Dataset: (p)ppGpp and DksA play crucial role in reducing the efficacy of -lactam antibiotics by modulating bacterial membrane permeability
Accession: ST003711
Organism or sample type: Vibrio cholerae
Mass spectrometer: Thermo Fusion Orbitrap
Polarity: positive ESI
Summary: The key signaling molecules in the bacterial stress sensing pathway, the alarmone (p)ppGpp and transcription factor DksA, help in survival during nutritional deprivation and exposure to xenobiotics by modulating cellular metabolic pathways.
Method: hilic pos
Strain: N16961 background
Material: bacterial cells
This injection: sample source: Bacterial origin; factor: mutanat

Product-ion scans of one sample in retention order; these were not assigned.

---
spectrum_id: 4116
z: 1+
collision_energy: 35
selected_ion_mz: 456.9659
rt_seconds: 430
mass_to_charge: [292.961, 128.954]
i: [132, 999]

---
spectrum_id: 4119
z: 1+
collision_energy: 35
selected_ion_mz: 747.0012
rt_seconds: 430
mass_to_charge: [515.010, 500.994, 433.006, 418.991, 351.003, 336.987, 269.000, 254.984, 186.996, 172.980, 128.954, 104.993, 90.977]
i: [101, 93, 417, 213, 95, 22, 999, 195, 936, 61, 24, 789, 21]

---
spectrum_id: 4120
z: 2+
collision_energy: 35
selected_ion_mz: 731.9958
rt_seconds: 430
mass_to_charge: [784.981, 702.978, 620.975, 538.971, 456.968, 433.006, 374.964, 351.003, 292.961, 270.003, 269.000, 186.996, 128.954, 104.993]
i: [59, 93, 127, 197, 220, 168, 253, 47, 900, 53, 999, 928, 682, 837]

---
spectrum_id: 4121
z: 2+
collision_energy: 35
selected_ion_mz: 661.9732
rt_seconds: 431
mass_to_charge: [726.939, 644.936, 562.932, 480.929, 456.968, 398.926, 374.964, 316.922, 292.961, 269.000, 234.919, 186.996, 128.954, 104.993]
i: [93, 132, 171, 344, 73, 418, 99, 994, 444, 710, 219, 978, 926, 999]

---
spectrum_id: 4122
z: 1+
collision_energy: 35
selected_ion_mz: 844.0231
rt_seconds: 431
mass_to_charge: [516.013, 515.010, 434.010, 433.006, 352.006, 351.003, 292.961, 270.003, 269.000, 187.999, 186.996, 128.954, 105.996, 104.993]
i: [215, 203, 331, 449, 50, 90, 22, 311, 999, 168, 886, 44, 69, 773]

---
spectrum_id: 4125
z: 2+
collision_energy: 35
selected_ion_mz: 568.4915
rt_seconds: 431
mass_to_charge: [702.978, 620.975, 538.971, 456.968, 398.926, 374.964, 316.922, 293.964, 292.961, 270.003, 269.000, 186.996, 128.954, 104.993]
i: [42, 101, 180, 170, 41, 183, 100, 64, 721, 43, 483, 700, 999, 746]

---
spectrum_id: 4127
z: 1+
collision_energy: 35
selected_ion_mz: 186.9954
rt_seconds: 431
mass_to_charge: [104.993]
i: [999]

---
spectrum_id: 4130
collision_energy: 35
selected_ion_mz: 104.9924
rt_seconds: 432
mass_to_charge: [104.993, 99.913, 89.077, 64.016, 62.982, 54.913]
i: [573, 102, 94, 999, 97, 87]

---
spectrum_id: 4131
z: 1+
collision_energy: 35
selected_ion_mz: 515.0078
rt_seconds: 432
mass_to_charge: [351.003, 269.000, 186.996, 104.993]
i: [29, 999, 728, 850]

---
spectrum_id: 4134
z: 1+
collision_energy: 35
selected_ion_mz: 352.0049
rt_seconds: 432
mass_to_charge: [270.003, 269.000, 188.000, 186.996, 105.996, 104.993]
i: [71, 48, 306, 459, 233, 999]

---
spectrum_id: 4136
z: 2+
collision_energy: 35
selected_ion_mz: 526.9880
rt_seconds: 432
mass_to_charge: [702.978, 620.975, 539.975, 538.971, 456.968, 433.006, 374.964, 293.964, 292.961, 270.003, 269.000, 186.996, 128.954, 104.993]
i: [25, 95, 22, 214, 202, 34, 196, 34, 758, 27, 490, 702, 999, 749]

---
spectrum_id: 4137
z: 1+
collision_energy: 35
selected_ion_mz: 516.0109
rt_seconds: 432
mass_to_charge: [292.961, 270.003, 269.000, 188.000, 186.996, 128.954, 105.996, 104.993]
i: [40, 409, 808, 199, 698, 121, 126, 999]

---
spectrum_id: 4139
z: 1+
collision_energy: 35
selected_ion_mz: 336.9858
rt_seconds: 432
mass_to_charge: [269.000, 254.984, 186.996, 172.980, 104.993, 90.977]
i: [37, 67, 528, 165, 999, 126]

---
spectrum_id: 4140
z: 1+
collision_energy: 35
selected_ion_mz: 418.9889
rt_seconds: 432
mass_to_charge: [269.000, 254.984, 186.996, 172.980, 104.993, 90.977]
i: [139, 119, 544, 115, 999, 88]

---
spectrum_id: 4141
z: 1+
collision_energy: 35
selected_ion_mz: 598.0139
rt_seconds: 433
mass_to_charge: [434.010, 433.006, 352.006, 351.003, 270.003, 269.000, 188.000, 186.996, 128.954, 105.996, 104.993]
i: [96, 105, 34, 50, 387, 925, 186, 824, 40, 103, 999]

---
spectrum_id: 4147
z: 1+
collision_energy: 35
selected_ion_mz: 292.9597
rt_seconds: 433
mass_to_charge: [128.954, 62.982]
i: [999, 30]

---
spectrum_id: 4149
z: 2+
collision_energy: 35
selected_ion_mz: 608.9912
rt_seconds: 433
mass_to_charge: [784.981, 702.978, 620.975, 538.971, 456.968, 433.007, 374.964, 293.964, 292.961, 270.003, 269.000, 186.996, 128.954, 104.993]
i: [37, 109, 198, 241, 196, 40, 242, 48, 960, 39, 671, 904, 999, 948]

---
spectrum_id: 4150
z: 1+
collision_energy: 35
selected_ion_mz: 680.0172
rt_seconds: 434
mass_to_charge: [516.013, 515.010, 434.010, 433.006, 352.006, 351.003, 270.003, 269.000, 188.000, 186.996, 128.954, 105.996, 104.993]
i: [47, 42, 305, 308, 60, 96, 381, 999, 208, 941, 34, 93, 901]

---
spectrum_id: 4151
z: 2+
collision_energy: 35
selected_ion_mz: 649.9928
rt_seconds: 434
mass_to_charge: [784.981, 702.978, 620.975, 538.971, 456.968, 433.006, 374.964, 293.964, 292.961, 270.003, 269.000, 186.996, 128.954, 104.993]
i: [59, 116, 160, 205, 220, 51, 276, 39, 999, 34, 759, 989, 862, 954]

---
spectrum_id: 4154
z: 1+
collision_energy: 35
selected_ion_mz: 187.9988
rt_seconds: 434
mass_to_charge: [105.996, 104.993]
i: [719, 999]

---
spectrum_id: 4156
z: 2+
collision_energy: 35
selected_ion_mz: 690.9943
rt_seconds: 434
mass_to_charge: [784.982, 702.977, 620.975, 538.971, 456.968, 433.006, 374.964, 316.922, 292.961, 270.003, 269.000, 186.996, 128.954, 104.993]
i: [54, 87, 124, 184, 216, 73, 269, 48, 955, 45, 816, 999, 803, 920]

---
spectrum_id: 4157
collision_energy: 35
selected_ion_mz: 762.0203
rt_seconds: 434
mass_to_charge: [516.013, 515.010, 434.010, 433.006, 352.006, 351.003, 270.003, 269.000, 188.000, 186.996, 128.954, 105.996, 104.993]
i: [117, 99, 282, 340, 50, 73, 350, 999, 185, 913, 27, 74, 842]

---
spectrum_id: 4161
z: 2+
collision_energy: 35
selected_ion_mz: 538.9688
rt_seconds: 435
mass_to_charge: [456.968, 374.964, 316.922, 292.961, 186.996, 128.954, 104.993]
i: [31, 107, 37, 629, 26, 999, 26]

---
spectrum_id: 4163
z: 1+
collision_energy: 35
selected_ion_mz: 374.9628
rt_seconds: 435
mass_to_charge: [292.961, 128.954]
i: [42, 999]

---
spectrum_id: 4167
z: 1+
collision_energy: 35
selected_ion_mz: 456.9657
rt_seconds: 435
mass_to_charge: [292.961, 128.954]
i: [134, 999]

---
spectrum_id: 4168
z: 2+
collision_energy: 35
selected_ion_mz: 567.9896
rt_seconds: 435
mass_to_charge: [702.978, 620.975, 539.975, 538.971, 456.968, 433.006, 374.964, 293.964, 292.961, 270.003, 269.000, 186.996, 128.954, 104.993]
i: [60, 155, 28, 249, 201, 31, 231, 39, 845, 33, 559, 795, 999, 839]

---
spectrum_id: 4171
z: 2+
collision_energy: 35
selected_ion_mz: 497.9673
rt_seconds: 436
mass_to_charge: [562.933, 538.970, 480.929, 456.968, 398.925, 374.964, 316.922, 292.961, 268.999, 234.919, 186.996, 128.954, 104.993]
i: [58, 41, 85, 59, 103, 75, 270, 330, 110, 124, 185, 999, 225]

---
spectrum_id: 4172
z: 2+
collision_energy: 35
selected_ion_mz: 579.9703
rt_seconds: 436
mass_to_charge: [644.936, 562.932, 538.971, 480.929, 456.968, 398.926, 374.965, 316.922, 292.961, 268.999, 234.919, 186.996, 128.954, 104.993]
i: [112, 112, 70, 174, 69, 276, 86, 648, 428, 315, 197, 475, 999, 536]

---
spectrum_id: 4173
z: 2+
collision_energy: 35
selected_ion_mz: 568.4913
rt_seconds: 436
mass_to_charge: [702.978, 620.975, 538.971, 456.968, 374.964, 316.922, 293.964, 292.961, 270.003, 269.000, 187.999, 186.996, 128.954, 104.993]
i: [41, 108, 185, 167, 187, 84, 64, 733, 49, 472, 44, 702, 999, 781]

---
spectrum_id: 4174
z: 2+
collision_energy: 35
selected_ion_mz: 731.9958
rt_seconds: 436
mass_to_charge: [784.981, 702.978, 620.975, 538.971, 456.968, 433.007, 374.964, 351.003, 292.961, 270.003, 269.000, 186.996, 128.954, 104.993]
i: [62, 89, 122, 188, 198, 158, 244, 43, 878, 49, 999, 900, 668, 797]

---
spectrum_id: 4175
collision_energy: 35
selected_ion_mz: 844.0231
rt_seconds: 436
mass_to_charge: [516.013, 515.010, 434.010, 433.006, 352.006, 351.003, 270.003, 269.000, 188.000, 186.996, 128.954, 105.996, 104.993]
i: [203, 204, 331, 441, 45, 91, 298, 999, 167, 873, 26, 61, 725]

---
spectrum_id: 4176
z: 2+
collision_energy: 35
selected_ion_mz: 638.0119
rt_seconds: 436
mass_to_charge: [597.013, 516.014, 515.010, 434.010, 433.006, 351.003, 270.003, 269.000, 187.999, 186.996, 128.954, 104.993]
i: [26, 23, 215, 32, 358, 75, 51, 999, 23, 713, 20, 479]

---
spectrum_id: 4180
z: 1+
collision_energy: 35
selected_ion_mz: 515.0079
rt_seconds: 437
mass_to_charge: [351.003, 269.000, 186.996, 104.993]
i: [28, 999, 792, 971]

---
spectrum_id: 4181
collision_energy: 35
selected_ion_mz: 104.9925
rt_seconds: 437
mass_to_charge: [104.993, 73.942, 64.016, 62.982]
i: [779, 125, 999, 112]

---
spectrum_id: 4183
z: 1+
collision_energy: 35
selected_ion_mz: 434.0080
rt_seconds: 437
mass_to_charge: [270.003, 269.000, 188.000, 186.996, 105.996, 104.993]
i: [152, 193, 217, 574, 153, 999]

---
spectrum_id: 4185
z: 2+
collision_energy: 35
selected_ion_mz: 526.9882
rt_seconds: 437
mass_to_charge: [702.979, 620.975, 538.971, 456.968, 433.006, 374.964, 293.964, 292.961, 270.003, 269.000, 187.999, 186.996, 128.954, 104.993]
i: [22, 94, 204, 194, 29, 197, 35, 743, 28, 499, 23, 689, 999, 735]

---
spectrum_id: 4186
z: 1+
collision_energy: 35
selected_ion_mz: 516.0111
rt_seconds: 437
mass_to_charge: [292.961, 270.003, 269.000, 188.000, 186.996, 128.954, 105.996, 104.993]
i: [38, 425, 827, 201, 691, 92, 118, 999]

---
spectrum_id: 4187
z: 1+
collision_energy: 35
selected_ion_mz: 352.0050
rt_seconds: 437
mass_to_charge: [270.003, 268.999, 188.000, 186.996, 105.996, 104.993]
i: [72, 41, 306, 454, 238, 999]

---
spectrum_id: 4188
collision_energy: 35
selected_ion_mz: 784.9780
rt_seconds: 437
mass_to_charge: [620.975, 538.971, 456.968, 374.964, 316.922, 292.961, 269.000, 186.996, 128.954, 104.993]
i: [24, 147, 200, 189, 51, 534, 53, 70, 999, 75]

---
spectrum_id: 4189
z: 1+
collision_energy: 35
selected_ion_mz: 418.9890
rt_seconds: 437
mass_to_charge: [268.999, 254.984, 186.996, 172.980, 104.993, 90.977]
i: [153, 137, 597, 133, 999, 88]

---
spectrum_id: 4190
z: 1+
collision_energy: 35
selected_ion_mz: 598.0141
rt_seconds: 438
mass_to_charge: [434.010, 433.006, 352.006, 351.003, 270.003, 269.000, 188.000, 186.996, 128.954, 105.996, 104.993]
i: [103, 104, 34, 55, 390, 968, 187, 844, 29, 102, 999]

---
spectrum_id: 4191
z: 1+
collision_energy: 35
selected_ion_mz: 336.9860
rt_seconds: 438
mass_to_charge: [269.000, 254.984, 186.996, 172.980, 104.993, 90.977]
i: [34, 61, 523, 163, 999, 133]

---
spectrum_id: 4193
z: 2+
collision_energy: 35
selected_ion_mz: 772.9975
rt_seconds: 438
mass_to_charge: [784.981, 702.978, 620.975, 538.971, 515.010, 456.968, 433.006, 374.964, 351.003, 292.961, 269.000, 186.996, 128.954, 104.993]
i: [56, 82, 102, 155, 62, 194, 218, 211, 55, 795, 999, 795, 594, 653]

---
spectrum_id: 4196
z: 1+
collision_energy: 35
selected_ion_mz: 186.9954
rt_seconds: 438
mass_to_charge: [104.993]
i: [999]

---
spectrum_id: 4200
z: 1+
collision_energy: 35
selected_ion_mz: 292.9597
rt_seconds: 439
mass_to_charge: [128.954, 62.982]
i: [999, 31]

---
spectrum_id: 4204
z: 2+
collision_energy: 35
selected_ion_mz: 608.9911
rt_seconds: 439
mass_to_charge: [784.981, 702.978, 620.975, 538.971, 456.968, 433.006, 374.964, 293.964, 292.961, 270.003, 269.000, 186.996, 128.954, 104.993]
i: [42, 109, 190, 235, 205, 40, 260, 44, 994, 36, 674, 915, 999, 957]

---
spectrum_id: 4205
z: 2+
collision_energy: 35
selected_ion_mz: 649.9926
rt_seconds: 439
mass_to_charge: [784.981, 702.978, 620.975, 538.971, 456.968, 433.006, 374.964, 293.964, 292.961, 270.003, 269.000, 186.996, 128.954, 104.993]
i: [67, 120, 161, 215, 227, 51, 276, 42, 999, 37, 762, 973, 871, 990]

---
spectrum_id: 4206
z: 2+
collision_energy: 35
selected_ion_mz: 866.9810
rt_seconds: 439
mass_to_charge: [702.978, 620.975, 538.971, 480.929, 456.968, 398.926, 374.964, 316.922, 292.961, 269.000, 186.996, 128.954, 104.993]
i: [92, 277, 369, 23, 227, 34, 267, 58, 999, 123, 108, 939, 98]

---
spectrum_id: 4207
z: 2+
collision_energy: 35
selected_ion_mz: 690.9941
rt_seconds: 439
mass_to_charge: [784.982, 702.978, 620.975, 538.971, 456.968, 433.006, 374.964, 293.964, 292.961, 270.003, 269.000, 186.996, 128.954, 104.993]
i: [71, 109, 147, 208, 218, 79, 275, 44, 983, 46, 854, 999, 784, 951]

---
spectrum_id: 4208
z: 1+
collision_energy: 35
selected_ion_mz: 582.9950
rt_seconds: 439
mass_to_charge: [433.006, 418.991, 351.003, 336.987, 269.000, 254.984, 186.996, 172.980, 104.993, 90.977]
i: [82, 83, 50, 22, 958, 305, 818, 86, 999, 45]

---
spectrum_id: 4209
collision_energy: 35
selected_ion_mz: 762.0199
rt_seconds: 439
mass_to_charge: [516.013, 515.010, 434.010, 433.007, 352.006, 351.003, 270.003, 269.000, 188.000, 186.996, 105.996, 104.993]
i: [114, 110, 281, 353, 44, 87, 336, 999, 179, 897, 78, 834]

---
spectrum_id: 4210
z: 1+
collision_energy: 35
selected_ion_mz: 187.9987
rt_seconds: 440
mass_to_charge: [105.996, 104.993]
i: [787, 999]

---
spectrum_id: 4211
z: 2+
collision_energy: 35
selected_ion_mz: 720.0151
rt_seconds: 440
mass_to_charge: [679.017, 597.014, 516.013, 515.010, 434.010, 433.007, 351.003, 270.003, 269.000, 188.000, 186.996, 104.993]
i: [23, 55, 28, 270, 29, 382, 78, 50, 999, 20, 676, 392]

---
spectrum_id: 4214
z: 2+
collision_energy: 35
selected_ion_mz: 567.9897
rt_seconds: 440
mass_to_charge: [702.978, 620.975, 538.971, 456.968, 433.006, 374.964, 293.964, 292.961, 270.003, 269.000, 188.000, 186.996, 128.954, 104.993]
i: [62, 166, 251, 206, 34, 236, 40, 902, 33, 603, 30, 846, 999, 873]

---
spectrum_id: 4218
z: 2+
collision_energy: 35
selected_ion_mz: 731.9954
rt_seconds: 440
mass_to_charge: [784.981, 702.978, 620.975, 538.971, 456.968, 433.007, 374.964, 351.003, 292.961, 270.003, 269.000, 186.996, 128.954, 104.993]
i: [61, 86, 123, 195, 216, 167, 260, 48, 902, 47, 999, 909, 671, 796]

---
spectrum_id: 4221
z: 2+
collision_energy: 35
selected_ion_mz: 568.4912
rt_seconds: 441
mass_to_charge: [702.978, 620.975, 538.971, 456.968, 374.964, 316.922, 293.964, 292.961, 270.003, 269.000, 188.000, 186.996, 128.954, 104.993]
i: [40, 108, 189, 156, 191, 65, 68, 746, 46, 458, 46, 699, 999, 766]

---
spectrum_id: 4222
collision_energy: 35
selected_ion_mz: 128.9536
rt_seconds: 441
mass_to_charge: [128.954, 62.982, 61.974]
i: [999, 593, 156]

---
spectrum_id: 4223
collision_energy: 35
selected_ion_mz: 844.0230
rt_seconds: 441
mass_to_charge: [516.013, 515.010, 434.010, 433.007, 352.007, 351.003, 270.003, 269.000, 188.000, 186.996, 105.996, 104.993]
i: [200, 207, 312, 446, 45, 96, 291, 999, 162, 889, 57, 740]

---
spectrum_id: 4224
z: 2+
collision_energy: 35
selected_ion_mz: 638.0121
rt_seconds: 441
mass_to_charge: [597.013, 516.013, 515.010, 434.010, 433.006, 351.003, 270.003, 269.000, 188.000, 186.996, 104.993]
i: [26, 24, 215, 33, 364, 77, 54, 999, 25, 749, 497]

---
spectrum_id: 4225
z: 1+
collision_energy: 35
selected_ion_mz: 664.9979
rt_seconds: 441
mass_to_charge: [515.010, 500.994, 433.006, 418.991, 351.003, 336.987, 269.000, 254.984, 186.996, 172.980, 104.993, 90.977]
i: [27, 42, 344, 226, 108, 34, 999, 238, 950, 73, 821, 29]

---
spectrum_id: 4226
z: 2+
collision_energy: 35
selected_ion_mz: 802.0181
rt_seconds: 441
mass_to_charge: [679.016, 597.013, 516.013, 515.010, 434.010, 433.006, 351.003, 270.003, 269.000, 186.996, 104.993]
i: [37, 71, 28, 300, 31, 395, 87, 46, 999, 610, 324]

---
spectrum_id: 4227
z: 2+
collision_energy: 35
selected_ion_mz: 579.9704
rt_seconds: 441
mass_to_charge: [644.936, 562.933, 538.971, 480.929, 456.968, 398.926, 374.964, 316.922, 292.961, 269.000, 234.919, 186.996, 128.954, 104.993]
i: [124, 121, 75, 173, 74, 253, 87, 612, 429, 321, 173, 474, 999, 535]

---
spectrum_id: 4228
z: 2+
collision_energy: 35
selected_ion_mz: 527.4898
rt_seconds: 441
mass_to_charge: [620.975, 539.975, 538.971, 456.968, 374.964, 316.922, 293.964, 292.961, 270.003, 269.000, 188.000, 186.996, 128.954, 104.993]
i: [68, 36, 152, 155, 164, 52, 57, 659, 48, 407, 36, 578, 999, 640]

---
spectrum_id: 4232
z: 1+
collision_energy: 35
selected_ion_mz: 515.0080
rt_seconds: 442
mass_to_charge: [351.003, 269.000, 186.996, 104.993]
i: [26, 986, 782, 999]

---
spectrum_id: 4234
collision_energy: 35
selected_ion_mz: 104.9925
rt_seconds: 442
mass_to_charge: [104.993, 79.896, 64.016, 50.058]
i: [352, 70, 999, 60]

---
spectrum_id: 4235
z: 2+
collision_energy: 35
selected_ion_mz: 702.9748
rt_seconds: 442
mass_to_charge: [620.975, 538.971, 480.929, 456.968, 398.926, 374.964, 316.922, 292.961, 269.000, 186.996, 128.954, 104.993]
i: [29, 178, 29, 257, 38, 275, 84, 758, 76, 93, 999, 89]

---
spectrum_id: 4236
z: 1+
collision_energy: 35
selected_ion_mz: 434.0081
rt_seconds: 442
mass_to_charge: [270.003, 269.000, 188.000, 186.996, 105.996, 104.993]
i: [149, 195, 221, 573, 157, 999]

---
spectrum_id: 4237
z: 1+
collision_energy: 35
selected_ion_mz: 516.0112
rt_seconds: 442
mass_to_charge: [292.961, 270.003, 269.000, 188.000, 186.996, 128.954, 105.996, 104.993]
i: [27, 391, 777, 192, 692, 77, 123, 999]

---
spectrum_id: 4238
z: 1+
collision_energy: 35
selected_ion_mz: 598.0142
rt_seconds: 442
mass_to_charge: [434.010, 433.006, 352.006, 351.003, 270.003, 269.000, 188.000, 186.996, 128.954, 105.996, 104.993]
i: [95, 109, 30, 49, 366, 918, 187, 810, 26, 98, 999]

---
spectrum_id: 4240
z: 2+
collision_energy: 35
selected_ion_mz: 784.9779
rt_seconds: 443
mass_to_charge: [702.978, 620.975, 538.971, 480.929, 456.968, 398.926, 374.964, 316.922, 292.961, 269.000, 186.996, 128.954, 104.993]
i: [22, 149, 367, 27, 277, 43, 240, 79, 915, 116, 119, 999, 103]

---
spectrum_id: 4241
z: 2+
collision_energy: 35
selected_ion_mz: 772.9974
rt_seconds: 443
mass_to_charge: [784.982, 702.978, 620.975, 538.971, 515.010, 456.968, 433.007, 374.964, 351.003, 292.961, 269.000, 186.996, 128.954, 104.993]
i: [52, 70, 97, 162, 61, 182, 237, 227, 54, 780, 999, 785, 573, 644]

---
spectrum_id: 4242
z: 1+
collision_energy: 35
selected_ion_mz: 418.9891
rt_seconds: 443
mass_to_charge: [268.999, 254.984, 186.996, 172.980, 104.993, 90.977]
i: [143, 132, 593, 117, 999, 103]

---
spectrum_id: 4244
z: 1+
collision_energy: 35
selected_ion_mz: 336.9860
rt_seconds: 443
mass_to_charge: [268.999, 254.984, 186.996, 172.980, 104.993, 90.977]
i: [34, 64, 562, 168, 999, 125]

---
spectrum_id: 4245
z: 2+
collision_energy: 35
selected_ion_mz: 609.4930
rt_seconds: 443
mass_to_charge: [702.978, 620.975, 539.975, 538.971, 456.968, 374.964, 293.964, 292.961, 270.003, 269.000, 188.000, 186.996, 128.954, 104.993]
i: [72, 146, 42, 182, 187, 216, 81, 880, 63, 576, 66, 837, 999, 908]

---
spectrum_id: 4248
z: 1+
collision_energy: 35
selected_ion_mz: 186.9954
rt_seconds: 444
mass_to_charge: [104.993]
i: [999]

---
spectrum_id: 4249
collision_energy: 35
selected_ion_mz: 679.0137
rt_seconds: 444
mass_to_charge: [515.010, 433.007, 351.003, 269.000, 186.996, 104.993]
i: [70, 412, 112, 999, 831, 711]

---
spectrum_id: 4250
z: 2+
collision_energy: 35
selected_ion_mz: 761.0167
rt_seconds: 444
mass_to_charge: [597.014, 515.010, 433.007, 351.003, 269.000, 186.996, 104.993]
i: [25, 332, 446, 73, 999, 681, 331]

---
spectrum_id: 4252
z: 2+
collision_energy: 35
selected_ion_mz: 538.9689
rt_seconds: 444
mass_to_charge: [456.968, 374.964, 316.922, 292.961, 186.996, 128.954, 104.993]
i: [28, 108, 36, 619, 28, 999, 32]

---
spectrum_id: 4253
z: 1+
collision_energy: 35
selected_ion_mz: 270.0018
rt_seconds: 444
mass_to_charge: [188.000, 186.996, 105.996, 104.993]
i: [98, 64, 431, 999]

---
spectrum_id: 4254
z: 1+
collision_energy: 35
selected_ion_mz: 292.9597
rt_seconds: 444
mass_to_charge: [128.954, 62.982]
i: [999, 31]

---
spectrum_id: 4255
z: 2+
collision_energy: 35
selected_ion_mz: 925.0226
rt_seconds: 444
mass_to_charge: [679.017, 597.014, 515.010, 433.007, 351.003, 269.000, 186.996, 104.993]
i: [44, 133, 475, 399, 75, 999, 577, 232]

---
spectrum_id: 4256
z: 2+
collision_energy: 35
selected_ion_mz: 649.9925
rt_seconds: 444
mass_to_charge: [784.981, 702.978, 620.975, 538.971, 456.968, 433.006, 374.964, 293.964, 292.961, 270.003, 269.000, 186.996, 128.954, 104.993]
i: [57, 119, 152, 200, 220, 51, 280, 39, 999, 37, 766, 989, 854, 966]

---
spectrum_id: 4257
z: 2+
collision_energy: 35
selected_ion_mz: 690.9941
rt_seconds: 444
mass_to_charge: [784.982, 702.978, 620.975, 538.971, 456.968, 433.007, 374.964, 293.964, 292.961, 270.003, 269.000, 186.996, 128.954, 104.993]
i: [71, 95, 144, 200, 232, 86, 275, 45, 962, 41, 870, 999, 756, 943]

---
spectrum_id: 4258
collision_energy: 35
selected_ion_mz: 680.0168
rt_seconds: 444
mass_to_charge: [516.013, 515.010, 434.010, 433.006, 352.006, 351.003, 270.003, 269.000, 188.000, 186.996, 105.996, 104.993]
i: [47, 50, 280, 308, 55, 96, 365, 999, 200, 957, 86, 917]

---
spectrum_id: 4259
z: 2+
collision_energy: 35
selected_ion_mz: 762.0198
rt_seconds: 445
mass_to_charge: [516.013, 515.010, 434.010, 433.006, 352.006, 351.003, 270.003, 269.000, 188.000, 186.996, 105.996, 104.993]
i: [228, 205, 263, 354, 33, 67, 319, 999, 146, 765, 36, 423]

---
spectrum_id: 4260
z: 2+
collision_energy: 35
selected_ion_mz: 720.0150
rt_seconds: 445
mass_to_charge: [679.016, 597.013, 516.013, 515.010, 434.010, 433.007, 351.003, 270.003, 269.000, 186.996, 104.993]
i: [23, 55, 27, 287, 30, 367, 77, 47, 999, 679, 398]

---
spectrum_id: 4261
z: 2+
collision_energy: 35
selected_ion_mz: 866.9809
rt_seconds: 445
mass_to_charge: [702.978, 620.975, 538.971, 480.929, 456.968, 398.926, 374.964, 316.922, 292.961, 269.000, 186.996, 128.954, 104.993]
i: [94, 270, 355, 26, 224, 41, 261, 62, 999, 136, 122, 885, 113]

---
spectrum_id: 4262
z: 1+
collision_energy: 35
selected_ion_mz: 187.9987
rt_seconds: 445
mass_to_charge: [105.996, 104.993]
i: [744, 999]

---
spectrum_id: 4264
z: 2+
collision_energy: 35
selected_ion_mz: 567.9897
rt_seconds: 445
mass_to_charge: [702.978, 620.975, 538.971, 456.968, 433.007, 374.964, 293.964, 292.961, 270.003, 269.000, 188.000, 186.996, 128.954, 104.993]
i: [70, 182, 259, 215, 32, 235, 39, 899, 30, 580, 30, 820, 999, 859]

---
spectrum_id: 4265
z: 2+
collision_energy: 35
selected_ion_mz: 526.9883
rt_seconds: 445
mass_to_charge: [702.978, 620.975, 538.971, 456.968, 433.007, 374.964, 293.964, 292.961, 270.003, 269.000, 188.000, 186.996, 128.954, 104.993]
i: [24, 102, 214, 194, 35, 204, 35, 781, 27, 520, 24, 733, 999, 759]

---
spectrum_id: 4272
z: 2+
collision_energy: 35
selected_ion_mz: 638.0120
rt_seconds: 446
mass_to_charge: [597.014, 516.013, 515.010, 434.010, 433.007, 351.003, 270.003, 269.000, 188.000, 186.996, 104.993]
i: [27, 23, 216, 30, 350, 74, 48, 999, 26, 743, 496]
